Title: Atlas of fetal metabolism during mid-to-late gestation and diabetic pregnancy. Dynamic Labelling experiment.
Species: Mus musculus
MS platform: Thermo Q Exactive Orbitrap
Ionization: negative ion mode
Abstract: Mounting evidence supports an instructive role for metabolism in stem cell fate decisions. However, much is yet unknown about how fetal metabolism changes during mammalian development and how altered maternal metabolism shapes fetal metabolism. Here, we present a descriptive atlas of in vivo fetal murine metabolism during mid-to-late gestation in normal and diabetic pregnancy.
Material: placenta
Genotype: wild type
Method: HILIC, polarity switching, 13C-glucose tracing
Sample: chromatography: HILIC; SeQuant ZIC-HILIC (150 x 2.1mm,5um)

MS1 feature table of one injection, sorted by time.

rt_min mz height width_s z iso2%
7.43 275.9801 2.1e5 25 - -
7.48 96.9682 2.9e6 19 - -
7.48 160.9480 1.2e6 79 - -
7.48 310.9930 2.9e5 16 - -
7.53 273.0373 2.7e6 16 1 2
7.53 122.9838 3.7e5 28 - -
7.53 134.9241 2.5e5 25 - -
7.58 182.0575 1.9e6 28 1 -
7.58 112.0390 6.4e5 16 1 -
7.58 300.0480 5.2e5 26 1 -
7.58 244.0581 5.2e5 28 1 -
7.58 74.0233 4.3e5 22 - -
7.64 334.1245 7.4e5 22 1 -
7.69 236.0765 2.0e5 22 - -
7.75 171.0051 1.7e6 23 1 -
7.75 131.0812 8.6e5 19 1 -
7.75 174.0870 4.1e5 19 1 -
7.75 274.1037 4.1e5 23 1 6
7.80 166.0279 2.7e6 13 1 3
7.80 558.0623 3.7e5 20 1 5
7.86 487.0983 2.5e6 20 1 3
7.86 428.0249 2.4e6 20 1 2
7.86 129.0179 1.5e6 27 - -
7.86 525.0539 3.4e5 16 1 -
7.86 429.0565 2.5e5 20 1 -
7.86 280.1029 2.0e5 20 1 -
7.86 150.0328 1.8e5 17 - -
7.91 117.0179 3.2e6 13 1 -
7.91 323.0275 3.1e6 24 1 2
7.91 116.0451 3.7e5 13 - -
7.91 73.0281 2.7e5 27 - -
7.97 94.9792 1.7e6 179 - -
7.97 78.9576 6.0e5 13 - -
7.97 193.0341 5.9e5 27 1 -
7.97 210.0274 5.5e5 20 1 -
8.02 644.0281 4.4e5 17 1 11
8.02 282.0376 2.3e5 17 - -
8.08 606.0723 8.1e6 20 1 6
8.08 302.5326 2.6e6 21 2 -
8.08 628.0540 4.4e5 17 1 -
8.08 111.0186 3.3e5 21 - -
8.08 494.0454 3.0e5 21 1 -
8.08 563.0663 2.8e5 21 1 -
8.14 147.0284 3.3e6 30 1 1
8.14 613.1377 1.2e6 20 1 6
8.14 290.0873 1.8e5 20 1 -
8.19 78.9576 4.6e6 13 - -
8.19 243.0265 4.4e5 20 1 -
8.19 177.9663 3.2e5 20 - -
8.25 140.0103 1.9e7 20 1 1
8.25 346.0545 8.5e5 16 1 -
8.25 281.0300 8.0e5 16 - -
8.25 303.0118 7.5e5 13 1 -
8.25 134.0458 6.5e5 23 1 -
8.25 161.9923 4.8e5 20 - -
8.25 448.0025 3.6e5 16 1 -
8.25 318.9857 2.9e5 16 - -
8.25 203.0661 2.4e5 13 - -
8.25 170.9955 2.0e5 46 - -
8.25 463.9761 1.8e5 20 - -
8.25 217.9880 1.7e5 16 - -
8.25 219.0611 1.7e5 16 - -
8.30 426.0207 1.0e7 16 1 -
8.30 96.9682 5.2e6 10 - -
8.30 333.0582 2.5e6 16 1 3
8.30 135.0284 6.6e5 13 - -
8.30 145.0128 3.1e5 27 1 -
8.30 219.9769 1.9e5 16 - -
8.35 237.9876 7.3e5 13 - -
8.35 229.0107 6.2e5 23 1 -
8.35 259.9698 4.9e5 16 - -
8.41 347.0386 4.3e5 20 1 -
8.47 133.0128 2.8e7 27 - -
8.47 115.0022 6.5e6 27 1 2
8.47 274.1401 8.5e5 17 1 -
8.47 135.0196 8.3e5 27 - -
8.47 322.0435 5.9e5 20 1 -
8.47 275.0208 2.5e5 10 1 -
8.47 135.0171 2.5e5 27 - -
8.47 189.0504 1.9e5 23 - -
8.52 96.9682 1.3e7 26 - -
8.52 194.9453 1.3e6 17 - -
8.52 259.0216 1.2e6 26 - -
8.52 176.9346 1.1e6 17 - -
8.52 216.9273 6.7e5 20 - -
8.52 122.9054 3.9e5 23 - -
8.52 314.9045 3.5e5 17 - -
8.52 118.9501 3.4e5 26 - -
8.52 198.9166 3.0e5 23 - -
8.52 336.8862 2.3e5 20 - -
8.52 292.9226 2.0e5 13 - -
8.52 279.5656 1.9e5 20 2 -
8.52 140.9159 1.8e5 26 - -
8.52 308.0565 1.8e5 30 - -
8.58 560.1382 4.8e5 20 1 5
8.63 445.0516 1.8e6 16 1 -
8.63 349.0206 2.5e5 16 - -
8.63 133.0073 1.9e5 20 - -
8.69 134.0162 1.9e6 17 - -
8.69 629.1327 6.8e5 16 1 7
8.69 71.0124 2.2e5 27 - -
8.69 133.0084 2.1e5 13 - -
8.74 482.1004 2.1e6 17 1 7
8.74 240.5464 3.0e5 20 2 -
8.74 321.0623 2.3e5 13 - -
8.80 179.0548 9.1e6 13 1 1
8.80 135.0284 7.6e6 27 1 1
8.80 161.0442 1.2e6 16 1 -
8.80 289.0322 1.0e6 20 1 10
8.80 207.0135 8.3e5 30 1 -
8.80 359.1183 6.5e5 13 1 -
8.80 201.0368 3.3e5 13 - -
8.80 277.0321 2.7e5 13 - -
8.80 299.0140 2.3e5 13 - -
8.80 367.1039 2.3e5 13 - -
8.85 341.1077 2.4e5 27 1 -
8.91 503.1602 2.3e5 27 1 -
8.91 289.1145 2.0e5 17 - -
8.91 296.0072 1.9e5 31 1 -
8.96 241.0109 1.3e6 21 1 2
9.02 565.0458 4.9e6 17 1 7
9.02 425.0794 2.6e6 14 1 7
9.02 282.0195 7.5e5 17 2 -
9.02 587.0278 4.1e5 17 1 6
9.02 571.0659 3.4e5 17 1 -
9.02 132.0288 3.4e5 17 1 -
9.02 568.0555 2.4e5 17 1 20
9.02 447.0613 2.2e5 17 - -
9.02 111.0186 1.9e5 17 - -
9.14 362.0498 2.8e6 17 1 2
9.14 384.0316 2.1e5 17 - -
9.20 259.0217 2.2e6 17 1 4
9.25 254.9809 2.8e5 17 - -
9.25 241.0586 2.5e5 31 1 -
9.25 265.0419 1.7e5 17 - -
9.37 505.9865 6.7e6 14 1 3
9.37 402.9936 2.3e6 17 1 3
9.37 426.0209 1.7e6 14 1 3
9.37 78.9577 8.4e5 34 - -
9.37 527.9687 6.6e5 14 1 -
9.37 275.0876 5.5e5 14 1 -
9.37 549.9506 2.7e5 14 1 -
9.37 323.0276 1.9e5 17 - -
9.42 146.0445 1.3e6 17 1 -
9.42 128.0339 3.1e5 20 - -
9.42 190.0345 2.1e5 20 - -
9.48 665.2127 7.2e5 24 1 8
9.48 102.0547 1.8e5 20 - -
9.59 742.0663 2.1e5 14 1 -
9.65 172.9566 3.0e5 24 - -
9.65 228.9308 2.4e5 48 - -
9.65 154.9460 2.1e5 24 - -
9.65 162.9590 1.7e5 45 - -
9.71 96.9587 1.1e6 10 - -
9.71 402.0096 4.2e5 21 1 -
9.77 303.0825 3.3e5 14 - -
9.77 88.9866 3.2e5 21 - -
9.77 285.0721 2.4e5 14 - -
9.82 96.9587 9.1e6 10 - -
9.82 184.9844 1.1e6 17 1 -
9.82 588.0732 8.1e5 17 1 5
9.82 293.5332 3.1e5 17 2 -
9.88 611.1426 2.0e7 13 1 10
9.88 305.0679 7.5e6 13 2 -
9.88 94.9793 1.7e6 65 - -
9.88 633.1245 1.5e6 17 1 10
9.88 709.1101 7.7e5 13 1 15
9.88 306.0661 5.8e5 13 2 -
9.88 272.0882 4.3e5 13 1 -
9.88 655.1065 4.3e5 17 1 9
9.88 731.0925 3.4e5 13 1 20
9.88 304.0600 3.2e5 13 - -
9.88 667.0625 2.6e5 13 1 53
9.88 753.0751 2.3e5 17 1 13
9.88 338.0477 2.1e5 13 - -
9.88 306.0753 2.0e5 17 1 -
9.88 677.0884 1.8e5 17 1 -
9.93 640.1379 8.8e5 13 1 -
9.93 118.9406 8.0e5 20 - -
9.93 216.9084 6.9e5 17 - -
9.93 289.0670 5.3e5 17 - -
9.93 271.0565 5.2e5 17 - -
9.93 98.9545 4.8e5 20 - -
9.93 554.1213 3.6e5 13 1 -
9.93 174.9361 3.5e5 17 - -
9.93 194.9263 2.6e5 13 - -
9.93 827.2655 2.4e5 20 1 11
9.93 170.9955 2.4e5 116 - -
9.93 252.9139 2.0e5 13 - -
9.99 158.9332 2.5e5 23 - -
9.99 224.9053 2.0e5 23 - -
9.99 261.0720 1.9e5 17 - -
10.39 604.0681 1.7e6 17 1 6
10.39 301.5305 5.2e5 17 2 -
10.39 626.0500 2.2e5 17 1 -
10.45 442.0157 1.1e6 17 1 3
10.50 482.9597 1.0e6 17 1 4
10.50 402.9937 2.3e5 17 - -
10.62 535.0825 4.3e5 17 2 -
10.68 191.0184 2.0e7 17 1 7
